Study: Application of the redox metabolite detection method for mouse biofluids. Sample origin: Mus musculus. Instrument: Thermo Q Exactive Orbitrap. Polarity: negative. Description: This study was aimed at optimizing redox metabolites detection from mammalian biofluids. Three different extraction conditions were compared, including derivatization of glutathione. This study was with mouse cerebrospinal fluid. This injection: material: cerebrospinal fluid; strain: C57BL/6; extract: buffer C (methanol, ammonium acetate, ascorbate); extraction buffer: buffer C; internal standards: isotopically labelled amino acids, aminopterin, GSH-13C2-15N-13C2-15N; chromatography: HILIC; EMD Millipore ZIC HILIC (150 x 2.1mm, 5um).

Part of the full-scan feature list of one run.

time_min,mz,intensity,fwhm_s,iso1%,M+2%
0.08,94.981,2.4e6,4,-,-
0.11,135.972,1.1e6,6,-,-
0.18,94.981,2.3e6,9,-,-
0.21,91.023,7.9e5,11,-,-
0.21,115.077,3.4e5,6,-,-
0.21,121.030,2.8e5,11,-,-
0.26,116.929,6.2e5,11,-,-
0.46,94.981,2.4e6,29,-,-
0.48,157.124,6.2e5,29,-,-
0.48,115.077,3.5e5,11,-,-
0.48,121.030,2.9e5,6,-,-
0.58,91.022,8.4e5,26,-,-
0.61,121.030,3.0e5,12,-,-
0.78,135.971,1.1e6,42,-,-
0.83,94.981,2.5e6,9,-,-
0.88,91.022,8.2e5,8,-,-
0.88,171.140,3.4e5,32,-,-
0.88,121.030,2.9e5,11,-,-
0.96,115.077,3.3e5,32,-,-
0.98,91.022,8.3e5,6,-,-
0.98,143.109,6.4e5,14,-,-
0.98,256.237,3.5e5,351,-,-
0.98,121.030,3.0e5,8,-,-
1.01,94.981,2.6e6,9,-,-
1.03,91.023,8.5e5,9,-,-
1.11,135.972,1.2e6,18,-,-
1.16,91.023,8.0e5,9,-,-
1.16,121.030,2.9e5,5,-,-
1.23,94.981,2.5e6,5,-,-
1.31,94.981,2.3e6,5,-,-
1.34,157.124,6.5e5,23,-,-
1.34,115.077,3.5e5,15,-,-
1.36,94.981,2.6e6,9,-,-
1.36,171.140,3.0e5,24,-,-
1.36,121.030,2.8e5,6,-,-
1.36,165.042,2.7e5,56,-,-
1.44,91.022,8.6e5,18,-,-
1.54,143.108,6.2e5,24,-,-
1.54,115.077,3.2e5,8,-,-
1.54,121.030,3.0e5,9,-,-
